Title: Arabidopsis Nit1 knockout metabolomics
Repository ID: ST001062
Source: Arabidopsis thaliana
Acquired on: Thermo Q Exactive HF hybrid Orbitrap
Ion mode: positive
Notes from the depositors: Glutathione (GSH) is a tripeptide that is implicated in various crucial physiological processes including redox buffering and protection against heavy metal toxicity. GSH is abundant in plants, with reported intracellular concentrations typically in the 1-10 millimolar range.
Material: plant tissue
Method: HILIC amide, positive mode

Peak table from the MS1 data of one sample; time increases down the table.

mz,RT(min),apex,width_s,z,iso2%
130.086,9.08,5.8e5,2,-,-
172.121,9.09,2.4e6,3,2,-
343.234,9.09,1.7e6,2,1,-
219.145,9.10,2.0e6,2,1,-
118.065,9.10,1.8e6,11,-,-
88.039,9.11,3.8e6,1,-,-
203.114,9.11,7.5e5,3,-,-
214.078,9.12,8.1e5,25,-,-
261.059,9.12,2.1e6,4,1,-
130.086,9.12,2.1e6,2,-,-
170.058,9.12,1.8e6,4,-,-
133.061,9.12,1.5e6,5,-,-
277.032,9.12,7.7e5,4,-,-
295.114,9.12,7.0e5,5,-,-
177.087,9.12,6.5e5,4,-,-
372.114,9.12,5.3e5,3,-,-
135.048,9.13,4.6e6,3,-,-
252.108,9.13,4.2e6,3,1,-
270.101,9.13,3.7e6,3,1,-
91.058,9.13,1.3e6,3,-,-
365.106,9.13,1.1e6,3,-,-
106.050,9.13,8.5e5,6,-,-
136.057,9.13,7.4e5,3,-,-
119.053,9.13,7.4e5,3,-,-
290.064,9.13,7.3e5,3,1,-
381.080,9.13,6.2e5,3,-,-
88.076,9.14,3.9e6,3,-,-
274.090,9.14,2.5e6,3,1,-
276.119,9.14,1.8e6,3,-,-
74.024,9.15,2.8e6,3,-,-
84.081,9.15,2.0e6,3,-,-
304.151,9.15,1.9e6,5,1,-
186.021,9.15,7.0e5,2,-,-
192.378,9.15,6.7e5,3,-,-
190.157,9.15,3.3e6,3,-,-
316.052,9.15,2.1e6,2,1,-
84.044,9.15,1.5e6,7,-,-
178.009,9.15,8.7e5,5,-,-
263.088,9.15,6.0e5,4,-,-
219.048,9.15,5.6e5,4,-,-
144.138,9.15,5.6e5,3,-,-
331.111,9.16,1.8e6,2,-,-
310.113,9.16,8.4e5,3,-,-
310.133,9.16,6.5e5,13,-,-
274.188,9.17,1.2e6,2,-,-
244.166,9.17,1.1e6,3,-,-
205.155,9.17,8.2e5,3,-,-
123.594,9.17,2.0e6,3,-,-
189.170,9.18,3.9e6,4,1,-
550.198,9.18,3.5e6,3,1,-
455.117,9.18,3.3e6,4,1,8
219.145,9.18,1.1e6,3,-,-
434.187,9.19,3.7e6,3,1,-
417.161,9.19,1.1e6,3,1,-
255.108,9.19,1.1e6,2,-,-
462.219,9.19,6.1e5,3,1,-
276.119,9.20,1.4e6,3,-,-
256.085,9.21,1.8e6,3,1,-
317.219,9.21,8.1e5,2,-,-
184.028,9.21,7.1e5,3,-,-
189.135,9.22,4.1e6,3,1,-
174.076,9.22,2.5e6,3,1,-
128.071,9.22,6.3e5,5,-,-
331.150,9.22,6.2e5,3,-,-
118.086,9.23,3.2e6,22,-,-
102.055,9.23,1.9e6,8,-,-
118.065,9.23,1.8e6,4,-,-
360.070,9.23,1.1e6,4,1,28
275.208,9.23,9.4e5,4,1,-
344.195,9.23,2.4e6,2,1,-
184.083,9.23,1.2e6,4,-,-
353.124,9.23,6.4e5,4,-,-
192.105,9.23,5.8e5,3,-,-
304.032,9.24,6.9e5,8,-,-
185.071,9.24,5.8e5,11,-,-
275.135,9.26,2.7e6,2,1,-
222.029,9.26,1.1e6,10,-,-
206.055,9.26,3.1e6,8,1,-
431.262,9.26,8.9e5,2,-,-
257.197,9.26,7.5e5,2,-,-
125.000,9.26,6.6e5,13,-,-
358.185,9.27,1.1e6,4,1,-
214.101,9.27,7.7e5,9,-,-
77.039,9.28,5.6e5,4,-,-
339.143,9.28,5.4e5,5,-,-
389.122,9.29,8.2e5,8,-,-
214.102,9.29,6.6e5,7,-,-
165.072,9.29,6.1e5,5,-,-
178.059,9.29,8.3e5,4,-,-
84.045,9.30,1.5e6,16,-,-
165.074,9.30,1.4e6,4,-,-
189.171,9.30,6.7e5,2,-,-
74.060,9.31,1.2e6,6,-,-
116.071,9.31,1.2e6,12,-,-
327.141,9.31,8.8e5,2,-,-
163.133,9.35,2.3e6,42,1,-
110.071,9.35,4.4e6,4,-,-
476.161,9.35,2.5e6,3,1,-
548.172,9.35,1.7e6,3,1,-
181.071,9.35,8.5e5,3,-,-
157.074,9.35,7.1e5,8,-,-
343.124,9.36,4.4e6,3,1,-
388.182,9.36,1.9e6,3,1,-
381.080,9.36,1.7e6,3,1,-
184.065,9.36,1.1e6,10,-,-
707.222,9.36,9.6e5,2,1,-
88.076,9.37,3.9e6,7,-,-
147.077,9.37,1.6e6,4,-,-
130.098,9.40,8.7e5,3,-,-
380.167,9.40,5.6e5,3,-,-
187.126,9.40,5.5e5,4,-,-
176.116,9.41,3.8e6,3,-,-
349.231,9.41,3.2e6,2,1,28
158.092,9.41,6.4e5,3,-,-
205.130,9.42,1.0e6,4,-,-
197.101,9.42,9.5e5,4,-,-
214.101,9.43,6.7e5,4,-,-
118.065,9.45,1.8e6,11,-,-
88.076,9.45,4.2e6,3,-,-
118.086,9.45,3.4e6,5,-,-
134.045,9.45,2.8e6,12,-,-
527.159,9.45,2.8e6,2,1,4
522.203,9.45,2.5e6,2,1,-
74.097,9.45,2.2e6,11,-,-
184.083,9.45,8.4e5,6,-,-
779.769,9.48,1.1e6,3,3,-
116.071,9.48,1.1e6,2,-,-
780.270,9.48,9.9e5,3,-,-
102.055,9.48,4.2e6,7,-,-
84.081,9.48,2.6e6,2,-,-
133.097,9.48,1.8e6,2,-,-
779.936,9.48,1.7e6,2,-,-
129.102,9.48,1.1e6,3,-,-
169.095,9.48,7.6e5,3,-,-
779.602,9.48,5.5e5,3,1,-
330.179,9.49,8.8e5,3,1,-
118.065,9.50,1.7e6,4,-,-
109.029,9.50,1.2e6,3,1,-
98.060,9.50,6.0e5,7,-,-
243.027,9.50,5.5e5,4,-,-
84.045,9.51,1.1e6,2,-,-
283.019,9.51,8.1e5,4,-,-
466.085,9.51,5.8e5,4,-,-
308.218,9.51,5.7e5,3,-,-
244.093,9.51,4.2e6,2,1,-
293.234,9.51,7.5e5,6,1,-
115.087,9.54,3.0e6,3,1,-
84.045,9.54,1.1e6,3,-,-
316.164,9.54,6.1e5,3,-,-
70.065,9.54,5.6e5,4,-,-
77.039,9.55,6.1e5,24,-,-
203.103,9.55,1.8e6,3,1,-
216.207,9.55,7.9e5,9,-,-
301.224,9.56,1.5e6,4,1,-
88.076,9.58,4.0e6,3,-,-
264.192,9.58,1.1e6,2,1,-
118.086,9.58,3.2e6,2,-,-
84.045,9.58,1.1e6,1,-,-
204.134,9.59,1.4e6,2,1,-
72.081,9.59,7.1e5,16,-,-
147.077,9.60,2.2e6,22,-,-
293.182,9.60,1.8e6,4,1,-
84.045,9.60,1.2e6,7,1,-
214.078,9.61,7.6e5,42,-,-
260.053,9.62,1.4e6,2,1,-
276.167,9.62,8.9e5,2,1,-
214.080,9.62,6.1e5,10,-,-
88.076,9.62,4.2e6,10,-,-
218.072,9.62,5.6e5,3,-,-
74.097,9.64,2.4e6,3,-,-
304.187,9.65,1.5e6,2,1,-
250.094,9.65,9.2e5,3,1,-
296.030,9.65,7.3e5,4,-,-
136.062,9.65,6.9e5,4,-,-
99.784,9.65,6.4e5,3,-,-
298.097,9.65,6.3e5,4,-,-
365.106,9.65,1.6e6,3,1,-
360.150,9.65,1.1e6,3,1,-
262.104,9.66,1.1e6,2,1,-
214.101,9.66,6.0e5,5,-,-
492.193,9.66,5.7e5,2,1,-
118.086,9.67,3.7e6,6,-,-
74.097,9.68,2.3e6,2,-,-
211.064,9.69,1.1e6,2,2,-
214.101,9.70,6.3e5,10,-,-
118.086,9.71,3.1e6,2,-,-
184.986,9.71,7.6e5,11,1,37
302.117,9.71,6.6e5,4,1,-
276.156,9.72,8.0e5,5,1,-
204.134,9.72,7.0e5,3,-,-
214.080,9.73,8.2e5,3,-,-
259.148,9.73,5.4e5,18,-,-
74.097,9.74,2.3e6,4,-,-
337.172,9.74,1.2e6,5,1,-
251.160,9.74,6.2e5,4,1,-
424.102,9.74,5.9e5,2,-,-
293.117,9.74,5.8e5,2,-,-
118.086,9.76,3.3e6,5,-,-
84.044,9.76,1.3e6,8,-,-
374.130,9.76,3.3e6,4,1,-
379.085,9.76,2.4e6,3,1,2
164.074,9.76,1.6e6,6,-,-
277.140,9.77,1.4e6,2,1,-
102.055,9.77,1.3e6,5,-,-
116.071,9.77,6.0e5,3,1,-
524.098,9.78,1.0e6,2,1,13
304.151,9.79,4.6e6,4,-,-
88.076,9.79,3.9e6,6,-,-
130.050,9.79,1.6e6,9,-,-
261.156,9.79,7.7e5,1,-,-
74.097,9.79,2.2e6,7,-,-
83.037,9.81,8.7e5,1,-,-
160.181,9.82,1.9e6,3,-,-
112.112,9.82,1.1e6,4,-,-
243.218,9.82,7.0e5,5,-,-
94.545,9.82,1.8e6,2,-,-
377.534,9.82,7.4e5,2,-,-
183.964,9.82,7.2e5,6,-,-
214.101,9.82,7.1e5,10,-,-
82.014,9.83,3.9e6,7,-,-
339.967,9.83,3.6e6,6,1,-
200.973,9.83,3.1e6,4,1,31
182.963,9.83,2.8e6,6,-,-
218.984,9.83,2.4e6,6,-,-
268.948,9.83,2.3e6,6,-,-
314.954,9.83,2.3e6,4,-,-
68.982,9.83,2.0e6,9,-,-
332.964,9.83,1.7e6,5,-,-
71.029,9.83,1.7e6,5,-,-
86.993,9.83,1.7e6,7,-,-
296.943,9.83,1.5e6,6,-,-
123.055,9.83,1.2e6,3,-,-
316.951,9.83,1.1e6,4,1,-
412.921,9.83,8.2e5,6,-,-
132.014,9.83,7.9e5,10,-,-
84.011,9.83,7.3e5,5,-,-
168.565,9.83,6.6e5,4,-,-
220.981,9.83,6.4e5,6,-,-
77.039,9.83,6.1e5,4,-,-
297.944,9.83,5.8e5,6,-,-
524.904,9.83,5.7e5,5,-,-
383.930,9.83,5.5e5,5,-,-
227.984,9.83,5.4e5,4,-,-
147.162,9.83,5.4e5,2,-,-
309.975,9.83,4.6e6,6,-,-
338.971,9.83,3.6e6,7,-,-
129.139,9.83,3.5e6,5,-,-
95.044,9.83,2.9e6,7,-,-
380.993,9.83,2.5e6,6,-,-
155.030,9.83,2.5e6,8,-,-
400.939,9.83,2.2e6,6,-,-
403.049,9.83,2.0e6,2,-,-
327.985,9.83,2.0e6,7,-,-
310.976,9.83,1.9e6,6,-,-
100.024,9.83,1.4e6,8,1,-
402.937,9.83,1.3e6,6,-,-
471.024,9.83,1.2e6,2,-,-
287.960,9.83,1.2e6,6,-,-
62.024,9.83,1.2e6,5,-,-
324.213,9.83,1.1e6,3,-,-
537.935,9.83,1.1e6,5,-,-
411.925,9.83,1.0e6,5,-,-
514.919,9.83,1.0e6,4,-,-
269.949,9.83,9.6e5,6,-,-
583.895,9.83,9.3e5,5,-,-
315.955,9.83,9.2e5,5,-,-
582.894,9.83,9.0e5,5,-,-
451.950,9.83,8.8e5,5,-,-
539.934,9.83,8.6e5,5,-,-
328.986,9.83,8.6e5,5,-,-
324.033,9.83,8.1e5,2,-,-
384.927,9.83,7.9e5,3,-,-
497.910,9.83,7.8e5,5,-,-
357.044,9.83,7.7e5,2,-,-
612.888,9.83,7.6e5,5,-,-
516.918,9.83,7.5e5,5,-,-
139.527,9.83,7.1e5,3,-,-
92.043,9.83,6.9e5,5,-,-
92.541,9.83,6.9e5,5,-,-
83.015,9.83,6.9e5,5,-,-
470.912,9.83,6.8e5,5,-,-
452.951,9.83,6.2e5,4,-,-
526.902,9.83,6.2e5,2,-,-
538.937,9.83,6.1e5,5,-,-
403.938,9.83,6.1e5,4,-,-
298.941,9.83,5.8e5,4,-,-
308.218,9.83,5.7e5,4,-,-
312.973,9.83,5.4e5,7,-,-
83.038,9.84,4.3e6,3,-,-
94.546,9.84,2.3e6,6,-,-
170.046,9.84,2.2e6,8,-,-
323.091,9.84,1.3e6,9,-,-
270.945,9.84,8.8e5,7,-,-
245.995,9.84,8.6e5,7,-,-
73.532,9.85,2.1e6,4,-,-
382.928,9.85,1.1e6,5,-,-
103.050,9.85,1.0e6,6,-,-
453.948,9.85,6.3e5,5,1,-
611.890,9.85,5.6e5,4,-,-
171.043,9.86,3.2e6,8,1,-
286.959,9.86,3.1e6,7,-,-
379.997,9.86,2.4e6,7,-,-
311.972,9.86,2.1e6,5,-,-
401.940,9.86,1.4e6,6,-,-
141.051,9.86,1.3e6,8,-,-
496.909,9.86,1.0e6,5,-,-
66.252,9.86,9.1e5,7,-,-
584.893,9.86,9.0e5,5,-,-
498.907,9.86,8.8e5,5,-,-
164.067,9.86,7.7e5,6,-,-
381.995,9.86,7.5e5,5,-,-
304.969,9.86,7.4e5,4,-,-
333.965,9.86,7.0e5,6,-,-
329.983,9.86,7.0e5,5,1,-
225.993,9.86,6.1e5,4,-,-
147.031,9.86,6.0e5,4,-,-
585.893,9.86,5.9e5,5,-,-
269.018,9.86,5.8e5,5,-,-
66.019,9.86,5.8e5,4,-,-
698.874,9.86,5.7e5,4,1,-
129.023,9.87,2.7e6,6,-,-
410.923,9.87,1.7e6,6,-,-
288.956,9.87,1.2e6,6,-,-
468.914,9.87,8.0e5,5,-,-
515.920,9.87,6.9e5,4,-,-
219.985,9.87,6.3e5,6,-,-
341.102,9.87,5.8e5,8,-,-
114.004,9.87,1.4e6,10,-,-
148.027,9.87,8.3e5,8,-,-
428.934,9.87,7.2e5,5,-,-
184.960,9.87,6.5e5,6,-,-
610.889,9.87,6.4e5,5,-,-
241.016,9.88,5.9e5,7,-,-
83.038,9.88,3.0e6,7,-,-
152.033,9.88,1.4e6,8,-,-
231.218,9.88,6.5e5,9,-,-
193.063,9.89,7.6e5,9,-,-
151.047,9.91,6.0e5,3,-,-
110.014,9.91,5.7e5,4,-,-
77.039,9.91,5.5e5,5,-,-
168.026,9.93,8.1e5,18,-,-
202.192,9.93,6.5e5,11,-,-
74.097,9.93,2.6e6,10,-,-
118.065,9.93,2.0e6,46,-,-
143.155,9.93,6.7e5,2,-,-
126.128,9.93,5.9e5,2,-,-
203.223,9.95,6.2e5,5,-,-
152.039,9.96,3.5e6,7,-,-
144.034,9.97,9.3e5,4,-,-
148.344,9.97,9.1e5,4,-,-
146.652,9.97,7.9e5,4,-,-
145.680,9.97,7.3e5,5,-,-
75.092,9.97,1.1e6,5,-,-
153.039,9.97,9.8e5,5,-,-
144.031,9.97,7.0e5,2,-,-
148.347,9.97,6.7e5,2,-,-
328.120,9.98,9.2e5,3,-,-
146.653,9.98,7.1e5,1,-,-
84.081,9.99,2.7e6,5,1,-
77.039,10.00,5.7e5,3,-,-
326.120,10.01,8.0e5,3,-,-
202.126,10.01,5.3e5,11,-,-
88.076,10.02,3.6e6,10,-,-
123.055,10.02,6.0e5,10,-,-
160.079,10.02,5.7e5,10,-,-
214.100,10.05,7.1e5,8,-,-
236.074,10.06,7.7e5,85,-,-
77.039,10.06,6.4e5,8,-,-
72.081,10.07,3.2e6,4,-,-
88.076,10.08,3.9e6,5,1,-
118.086,10.08,2.8e6,9,1,-
217.089,10.08,6.2e5,15,-,-
216.095,10.08,5.9e5,7,-,-
233.112,10.09,5.6e5,7,-,-
118.086,10.11,3.0e6,4,-,-
74.096,10.12,2.2e6,10,-,-
239.967,10.13,1.6e6,4,-,-
280.993,10.13,1.1e6,3,-,-
278.208,10.13,1.1e6,3,-,-
369.925,10.13,8.5e5,2,-,-
146.653,10.13,6.2e5,2,-,-
160.181,10.14,2.7e6,3,-,-
84.081,10.14,2.4e6,5,-,-
257.977,10.14,1.1e6,12,-,-
230.118,10.14,9.6e5,3,-,-
75.092,10.14,9.4e5,3,-,-
142.977,10.14,7.4e5,3,-,-
171.992,10.14,6.7e5,6,-,-
145.680,10.14,6.2e5,4,-,-
326.057,10.14,6.2e5,2,-,-
341.437,10.15,4.0e6,4,-,-
81.521,10.15,3.0e6,3,-,-
309.415,10.15,1.5e6,6,-,-
264.950,10.15,1.5e6,5,-,-
167.004,10.15,1.3e6,3,-,-
126.984,10.15,1.2e6,8,-,-
162.160,10.15,9.3e5,2,-,-
167.020,10.15,9.0e5,6,-,-
276.457,10.15,8.4e5,1,-,-
374.896,10.15,7.2e5,3,-,-
